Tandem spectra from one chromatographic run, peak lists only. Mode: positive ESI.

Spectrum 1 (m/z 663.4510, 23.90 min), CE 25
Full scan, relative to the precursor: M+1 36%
m/z	интенсивность [%]
173.0152	18
225.7938	21
313.8283	15
427.7928	19
495.2661	98
551.3284	100
607.3926	92
661.4653	54
663.4528	76

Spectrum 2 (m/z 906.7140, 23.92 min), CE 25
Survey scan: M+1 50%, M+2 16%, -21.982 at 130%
m/z	интенсивность [%]
100.8571	4
103.9352	2
166.8652	2
234.8863	2
370.0662	2
390.9012	2
452.3177	2
619.0743	2
637.0189	2
906.7119	100

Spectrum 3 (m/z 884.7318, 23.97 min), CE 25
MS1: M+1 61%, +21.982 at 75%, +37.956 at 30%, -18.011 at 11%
m/z	интенсивность [%]
102.8627	16
121.0278	70
143.0735	15
205.2192	14
213.0529	100
231.7998	16
288.6871	15
353.3355	16
383.9152	15
517.5967	19
697.1828	32
844.2989	17

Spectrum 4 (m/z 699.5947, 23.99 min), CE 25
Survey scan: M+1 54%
m/z	интенсивность [%]
100.0672	8
105.0001	54
121.0279	69
125.1312	9
147.0470	33
165.0577	27
357.2831	17
386.7072	7
399.4613	7
429.3018	43
461.8174	8
542.9574	8
557.4562	7
647.4761	11
697.1812	30
699.5955	100

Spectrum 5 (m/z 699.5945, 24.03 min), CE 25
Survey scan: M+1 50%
m/z	интенсивность [%]
104.9999	24
111.1166	13
120.0496	8
121.0280	77
129.0370	14
147.0470	40
165.0576	21
174.1438	8
218.8408	9
327.7167	8
348.2028	8
404.7858	7
429.3018	35
577.2341	9
630.0434	7
697.1836	31
699.5947	100

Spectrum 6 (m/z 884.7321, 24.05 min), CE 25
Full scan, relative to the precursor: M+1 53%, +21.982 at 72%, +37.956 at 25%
m/z	интенсивность [%]
108.9630	17
110.9328	15
121.0279	82
142.8737	21
213.0540	100
233.7805	16
255.7260	17
269.7180	16
307.2618	16
368.6832	16
623.4349	20
650.7960	18
681.2135	17
697.1957	30
722.9614	17
759.2070	16
791.8412	19
872.4812	17

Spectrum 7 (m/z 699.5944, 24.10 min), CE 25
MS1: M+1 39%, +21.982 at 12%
m/z	интенсивность [%]
100.9184	8
105.0001	42
121.0281	85
140.9386	10
147.0471	30
153.8144	9
165.0580	13
223.7573	9
235.2787	10
255.8896	9
295.3152	10
300.1754	10
306.2203	10
357.2832	18
372.1917	12
387.7418	10
429.3026	42
518.9483	9
628.0082	12
679.2803	12
697.1828	43
699.5949	100

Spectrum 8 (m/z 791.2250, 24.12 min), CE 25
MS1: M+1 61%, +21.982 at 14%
m/z	интенсивность [%]
101.9621	7
114.8963	7
121.0279	87
124.9305	7
125.9677	9
198.0606	8
213.0540	56
278.1613	7
447.4657	9
455.7202	8
521.5353	8
587.2889	9
593.2029	7
611.9017	9
697.1788	16
789.2004	24
791.2245	100

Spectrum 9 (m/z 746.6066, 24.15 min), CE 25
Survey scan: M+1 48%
m/z	интенсивность [%]
104.9517	79
106.8667	82
204.8158	84
265.8335	84
290.3402	91
370.3560	100
470.8362	85
601.7427	89
644.6450	88
689.1992	93

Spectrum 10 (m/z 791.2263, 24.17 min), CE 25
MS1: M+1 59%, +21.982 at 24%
m/z	интенсивность [%]
121.0278	100
152.8482	7
213.0541	65
332.1333	8
446.5112	8
472.3368	9
477.1895	10
586.1245	10
593.9226	7
619.0100	7
697.1802	16
703.0760	9
724.4063	9
771.8726	9
789.2156	24
791.2219	94

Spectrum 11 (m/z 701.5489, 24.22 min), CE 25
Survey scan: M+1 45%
m/z	интенсивность [%]
104.9997	25
116.9548	8
126.1516	8
147.0471	10
291.2323	19
404.4849	9
429.3073	17
441.3018	29
699.2004	17
699.6019	31
701.5491	100

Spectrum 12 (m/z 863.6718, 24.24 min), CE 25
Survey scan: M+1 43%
m/z	интенсивность [%]
134.0388	3
202.1913	3
246.2647	3
331.9251	3
469.0653	3
485.5474	3
516.5154	3
542.6754	3
562.7266	3
859.4246	4
863.6700	100

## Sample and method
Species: Hevea collina
MS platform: Thermo LTQ XL
Material: latex
Method: positive mode, reversed phase C18
This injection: species: H. collina; sample source: Latex; chromatography: Reversed phase; CERI L-column3 C18 Metal-Free column (100 x 2mm, 2µm)
Dataset: Comprehensive lipidomic analysis of six Hevea species and varieties related to latex biosynthesis
